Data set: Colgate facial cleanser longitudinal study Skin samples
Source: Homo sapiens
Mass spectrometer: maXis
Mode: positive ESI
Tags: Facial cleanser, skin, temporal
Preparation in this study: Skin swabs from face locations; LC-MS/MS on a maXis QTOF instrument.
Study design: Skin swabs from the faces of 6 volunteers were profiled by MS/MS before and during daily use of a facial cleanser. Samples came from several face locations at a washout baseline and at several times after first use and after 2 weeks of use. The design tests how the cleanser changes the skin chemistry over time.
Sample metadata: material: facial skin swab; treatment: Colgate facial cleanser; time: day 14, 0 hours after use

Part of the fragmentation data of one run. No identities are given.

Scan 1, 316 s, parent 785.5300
372.323[103]
371.327[601]
269.263[150]
268.263[999]

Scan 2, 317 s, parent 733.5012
395.326[41]
394.314[381]
393.309[949]
372.329[186]
371.327[588]
335.306[83]
291.251[48]
290.245[50]
283.221[41]
269.265[121]
268.263[999]
171.147[46]
165.096[40]

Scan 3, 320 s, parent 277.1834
241.130[369]
240.129[272]
239.128[437]
235.131[494]
221.124[341]
179.066[108]
166.089[477]
151.146[204]
137.130[500]
95.087[999]
81.066[131]

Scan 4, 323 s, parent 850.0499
850.042[359]
809.009[122]
808.003[999]
676.986[69]
675.981[140]
563.965[88]
543.969[48]
175.987[44]

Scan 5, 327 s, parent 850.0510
850.052[234]
809.007[179]
808.003[999]
675.984[118]
451.246[49]
407.208[90]
371.272[42]
327.251[163]

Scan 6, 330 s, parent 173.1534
173.151[999]
103.075[184]
95.086[100]

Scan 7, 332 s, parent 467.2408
465.287[59]
442.178[49]
424.173[103]
409.210[41]
408.215[135]
407.204[879]
362.225[41]
328.257[179]
327.249[999]

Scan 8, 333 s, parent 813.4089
734.454[95]
733.450[249]
431.186[50]
430.194[208]
429.187[999]
328.252[130]
327.249[233]

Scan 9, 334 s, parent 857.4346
778.478[159]
777.477[248]
475.210[80]
474.219[212]
473.213[999]
451.228[43]
429.187[153]
372.280[193]
371.276[590]
328.252[60]
327.248[83]

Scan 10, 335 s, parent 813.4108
811.477[59]
811.408[63]
734.452[107]
733.442[326]
651.317[97]
471.214[62]
467.195[153]
465.354[69]
429.188[999]
404.226[65]
403.239[79]
403.217[65]
374.872[94]
371.274[373]
359.188[60]
350.154[78]
328.258[119]
327.249[322]
209.146[62]
193.086[90]
179.137[85]
101.058[81]

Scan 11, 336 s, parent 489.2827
350.298[174]
349.294[999]
195.124[110]
133.087[61]

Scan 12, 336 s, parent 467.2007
467.207[999]
445.157[74]
406.250[101]
405.259[150]
389.251[238]
388.253[152]
387.249[858]
385.308[94]
385.233[83]
361.231[138]
349.288[85]
343.232[126]
318.203[125]
299.204[75]
273.179[187]
255.156[227]
247.159[108]
230.151[114]
229.145[89]
208.176[79]
161.132[82]
95.083[105]

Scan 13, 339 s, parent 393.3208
393.324[999]
363.230[27]
349.287[50]
306.213[33]
289.206[53]
287.268[51]
243.233[240]
243.211[63]
240.155[177]
239.148[236]
221.133[79]
213.129[44]
200.211[57]
178.118[40]
177.111[124]
156.079[86]
155.183[24]
155.105[30]
154.928[44]
149.020[44]
133.083[171]
89.062[108]

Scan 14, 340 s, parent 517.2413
517.241[999]
439.354[51]
438.347[124]
437.345[710]
437.270[29]
397.284[44]
284.178[43]
283.173[123]
195.124[29]
177.110[48]
133.083[54]

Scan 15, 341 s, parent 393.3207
393.316[533]
388.828[55]
387.160[64]
371.145[83]
328.160[66]
327.161[88]
287.257[114]
239.152[999]
221.141[128]
192.143[113]
184.075[69]
177.115[380]
177.089[106]
167.030[94]
165.125[101]
156.075[432]
149.022[154]
133.082[135]
113.138[149]
111.070[118]
110.068[191]
89.057[200]

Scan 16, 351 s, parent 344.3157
344.320[844]
342.373[122]
326.224[68]
307.193[84]
285.100[70]
283.264[109]
257.239[109]
256.233[194]
255.236[999]
242.243[155]
241.243[101]
240.234[595]
217.140[212]
206.158[119]
179.072[84]
163.080[270]
111.113[237]
97.103[82]
95.084[56]

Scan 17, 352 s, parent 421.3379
402.304[536]
374.299[263]
365.349[326]
364.346[704]
364.324[336]
341.257[431]
320.301[294]
318.270[515]
297.297[379]
204.177[379]
156.074[999]
156.036[610]
95.053[347]

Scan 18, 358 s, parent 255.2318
242.267[106]
237.217[292]
221.210[390]
219.206[999]
212.239[414]
185.152[820]
181.166[398]
171.173[187]
162.099[366]
153.125[447]
149.136[739]
140.111[430]
137.130[585]
123.111[414]
111.082[658]
95.084[634]

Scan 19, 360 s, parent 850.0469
850.041[269]
809.005[148]
807.995[999]
675.979[68]
543.948[40]
319.932[54]

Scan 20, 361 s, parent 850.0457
850.058[300]
809.003[141]
808.000[999]
675.979[132]
431.956[42]
319.932[43]

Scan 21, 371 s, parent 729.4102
651.466[120]
650.454[463]
649.448[999]
645.515[42]
644.491[54]
365.135[42]
361.167[44]
253.225[47]
242.286[42]
241.201[49]
172.119[43]

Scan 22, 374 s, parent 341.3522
341.357[999]
339.261[99]
323.234[58]
297.292[189]
296.297[582]
283.254[67]
281.242[52]
249.147[119]
241.092[105]
240.232[393]
221.226[111]
201.152[93]
185.021[77]
163.075[280]
155.173[83]
91.055[97]

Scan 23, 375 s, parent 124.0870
124.088[999]
123.965[155]
123.092[200]
123.077[142]

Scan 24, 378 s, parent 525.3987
525.404[999]
523.353[202]
445.334[148]
444.336[167]
443.340[692]
393.325[162]
371.239[213]
327.154[199]
311.257[162]
284.193[167]
283.180[183]
265.162[240]
243.232[291]
222.112[213]
220.109[248]
183.182[156]
177.113[401]
133.085[698]
123.081[285]
100.047[148]
98.984[156]
91.051[164]

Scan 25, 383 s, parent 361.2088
345.264[76]
335.202[99]
323.268[87]
319.035[72]
307.194[121]
300.251[86]
297.832[49]
282.251[169]
281.244[999]
251.204[94]
227.185[67]
205.118[78]
195.130[86]
189.148[76]
185.080[208]
167.033[118]
157.012[75]

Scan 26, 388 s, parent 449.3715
449.375[999]
443.163[32]
433.290[40]
392.367[54]
391.352[147]
383.271[57]
382.301[44]
370.290[39]
369.303[84]
365.361[66]
346.307[171]
324.329[100]
315.180[27]
263.265[21]
259.175[75]
254.156[64]
193.123[54]
161.134[70]
136.073[62]
126.052[80]

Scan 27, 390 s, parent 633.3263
633.329[999]
616.390[16]
577.747[24]
554.435[27]
553.429[57]
553.372[31]
539.438[15]
529.376[38]
514.382[35]
513.378[142]
443.335[16]
412.207[16]
337.128[24]
326.232[15]
309.196[16]
283.128[27]
265.174[16]
255.149[17]
239.095[20]
229.155[31]
199.071[17]
165.116[17]

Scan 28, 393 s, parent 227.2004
210.193[165]
209.189[978]
192.182[197]
191.182[999]
171.146[114]
157.127[91]
153.127[109]
151.147[115]
139.109[185]
136.117[62]
126.129[62]
122.104[86]
121.097[66]
115.073[74]
111.081[96]
109.099[97]
101.056[68]
100.119[61]
99.112[62]
97.098[167]
97.063[162]
95.085[267]

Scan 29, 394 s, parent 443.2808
424.387[59]
384.247[93]
383.241[616]
365.199[64]
348.336[57]
324.321[66]
304.289[117]
303.291[767]
290.259[67]
221.128[49]
213.221[72]
213.131[49]
205.038[54]
197.219[57]
192.183[58]
187.028[388]
164.987[55]
147.118[75]
133.087[52]
108.073[62]
107.070[999]
89.058[83]

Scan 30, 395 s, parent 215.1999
195.174[279]
95.081[999]
85.101[985]

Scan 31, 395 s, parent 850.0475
850.044[448]
847.600[43]
809.005[154]
807.995[999]
751.517[74]
675.972[205]
655.974[41]
635.980[44]
563.968[73]
543.955[45]
471.236[97]
452.958[42]
449.254[52]
411.937[43]
369.292[97]
325.267[77]
319.933[73]

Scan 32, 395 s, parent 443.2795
425.324[55]
383.241[136]
366.285[54]
347.320[109]
324.337[68]
304.289[81]
303.293[316]
300.239[58]
265.249[55]
255.113[46]
231.209[63]
228.063[62]
213.222[56]
213.132[46]
187.026[199]
151.100[173]
143.067[80]
134.093[73]
113.061[60]
108.070[82]
107.070[999]
86.106[89]

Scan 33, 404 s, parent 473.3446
473.346[332]
471.236[54]
393.349[47]
392.345[286]
391.341[999]
195.122[245]
133.086[69]

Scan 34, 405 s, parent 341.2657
341.264[999]
339.246[151]
337.721[27]
321.232[114]
295.182[50]
283.273[157]
283.173[95]
281.260[33]
256.258[44]
240.229[261]
231.208[70]
121.101[82]
120.045[64]

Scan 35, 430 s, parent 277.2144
277.212[999]
243.212[149]
195.092[192]
181.099[207]
113.101[195]
95.087[198]

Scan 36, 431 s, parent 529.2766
529.280[999]
486.262[25]
485.256[17]
449.385[108]
449.335[23]
423.397[14]
412.297[15]
409.332[22]
385.316[15]
384.323[17]
362.334[15]
327.222[15]
283.277[40]
246.171[15]
239.151[34]
221.142[21]
177.116[15]
144.936[16]
142.940[25]
137.134[14]
133.088[20]
115.075[16]

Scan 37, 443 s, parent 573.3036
573.305[999]
495.410[31]
494.413[157]
493.408[461]
493.344[28]
453.363[34]
299.296[47]
284.178[22]
283.174[99]
195.121[23]
133.087[47]
111.117[28]

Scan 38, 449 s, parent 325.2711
325.269[999]
323.197[40]
283.183[48]
280.184[76]
241.065[39]
161.128[43]
99.081[60]

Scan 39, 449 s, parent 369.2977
369.294[833]
367.320[110]
367.285[999]
350.346[96]
345.173[84]
325.329[74]
324.323[161]
285.006[86]
231.033[98]
225.101[104]
199.166[84]
175.135[108]
173.090[88]
168.178[127]
168.016[98]
149.139[166]

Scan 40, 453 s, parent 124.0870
124.086[999]
105.954[106]

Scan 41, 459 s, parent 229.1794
229.182[999]
212.173[83]
181.157[63]
173.158[85]
151.142[82]
101.096[104]
101.062[105]
95.086[101]
89.063[99]
85.098[50]

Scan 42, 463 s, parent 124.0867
124.086[999]
124.058[36]
123.963[298]
122.966[49]

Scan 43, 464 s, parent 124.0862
124.120[34]
124.087[999]
124.038[35]
123.967[172]
123.081[41]

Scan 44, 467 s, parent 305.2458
305.245[999]
287.146[49]

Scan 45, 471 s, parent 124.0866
124.305[23]
124.087[999]
124.034[50]
123.960[157]

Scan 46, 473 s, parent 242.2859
226.181[999]
223.129[444]
209.115[400]
205.196[710]
183.104[644]
125.061[710]

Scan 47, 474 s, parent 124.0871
124.087[999]
124.040[46]
123.962[292]

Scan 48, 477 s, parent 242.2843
242.283[999]
242.244[67]
241.237[61]
241.206[125]
241.113[35]

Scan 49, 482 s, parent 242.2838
242.283[999]
167.141[90]

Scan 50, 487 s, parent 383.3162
383.311[999]
367.331[137]
350.384[84]
321.311[47]
311.295[62]
308.296[54]
297.067[46]
282.283[89]
265.248[50]
257.228[72]
240.212[74]
217.196[105]
213.182[57]
205.163[47]
197.192[66]
175.149[92]
162.135[68]
127.166[61]
127.118[72]
95.084[54]
91.057[93]

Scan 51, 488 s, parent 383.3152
383.315[999]
368.362[54]
367.366[67]
367.326[87]
363.295[44]
347.169[65]
338.343[121]
337.246[74]
251.234[118]
167.139[20]
155.150[92]
137.129[82]
123.083[79]
95.088[105]
85.098[39]

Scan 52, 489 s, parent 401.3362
384.317[261]
383.310[559]
299.155[83]
291.271[163]
287.248[79]
258.214[85]
257.212[296]
245.236[119]
230.182[182]
229.182[999]
202.147[127]
201.148[661]
187.146[92]
177.169[116]
177.140[86]
176.115[141]
174.154[80]
161.133[90]
115.078[89]
109.100[120]
95.084[80]
91.052[116]

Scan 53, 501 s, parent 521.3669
521.370[292]
519.387[184]
519.348[178]
499.362[136]
482.255[154]
471.336[152]
422.248[334]
419.218[209]
395.734[145]
395.211[231]
377.219[301]
358.272[162]
333.193[316]
312.289[152]
309.190[132]
297.304[140]
253.292[391]
197.226[193]
177.113[610]
133.085[692]
89.059[999]
85.103[320]

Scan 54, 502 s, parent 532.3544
532.356[999]
525.313[157]
525.289[142]
517.402[216]
507.294[166]
497.436[120]
421.231[145]
385.370[102]
371.242[139]
354.222[179]
342.086[105]
284.265[166]
271.149[148]
239.258[228]
233.152[213]
229.186[114]
229.142[126]
221.138[126]
188.093[176]
140.108[188]
89.060[247]
85.101[139]

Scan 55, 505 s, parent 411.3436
411.341[999]
409.323[7]
395.307[7]
394.359[14]
386.377[6]
376.400[9]
301.140[50]
286.273[6]
267.267[13]
266.265[9]
229.194[7]
226.220[11]
226.198[12]
189.013[6]
177.116[11]
165.129[12]
131.084[6]
129.049[9]
127.106[10]
118.047[8]
110.101[7]
109.095[11]

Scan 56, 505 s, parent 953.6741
953.674[999]
951.652[60]
937.236[61]
890.588[62]
865.635[197]
821.578[86]
578.380[61]
561.531[80]
561.468[72]
502.673[70]
489.352[60]
471.325[82]
407.335[85]
393.140[96]
311.295[175]
295.190[63]
263.119[68]
255.235[61]
239.238[86]
201.168[72]
161.095[77]
97.104[70]

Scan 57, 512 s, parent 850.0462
850.050[396]
847.617[48]
810.019[43]
809.012[132]
807.999[999]
789.987[61]
675.976[57]
563.984[76]
543.961[72]
499.965[42]
460.991[56]
451.975[47]
451.941[47]
447.375[44]
431.957[45]
233.174[47]
175.080[40]
101.071[46]

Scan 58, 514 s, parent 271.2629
261.239[238]
243.231[999]
207.953[391]
189.123[314]
121.103[287]

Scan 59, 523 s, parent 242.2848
242.284[999]
242.144[243]
241.109[74]

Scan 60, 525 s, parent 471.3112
471.313[999]
469.391[199]
468.418[54]
468.386[41]
468.265[51]
466.256[40]
456.367[18]
453.374[66]
438.364[39]
425.127[94]
414.383[61]
411.344[40]
271.187[68]
243.116[19]
227.140[61]
222.146[95]
201.154[48]
192.148[63]
175.039[92]
163.902[72]
159.113[77]

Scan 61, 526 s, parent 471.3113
471.313[999]
469.380[326]
469.348[187]
466.871[58]
454.335[58]
453.449[187]
452.441[174]
417.358[142]
416.258[177]
334.317[129]
319.198[197]
304.118[177]
268.273[155]
257.147[161]
241.205[203]
227.202[248]
225.169[193]
215.103[164]
187.074[200]
184.139[180]

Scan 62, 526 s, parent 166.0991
166.097[999]
137.435[54]
125.076[227]

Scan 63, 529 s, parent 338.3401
338.345[999]
336.177[191]
322.310[187]
321.307[127]
321.212[68]
303.300[136]
279.139[108]
255.260[72]
209.078[83]
121.098[74]
100.072[98]
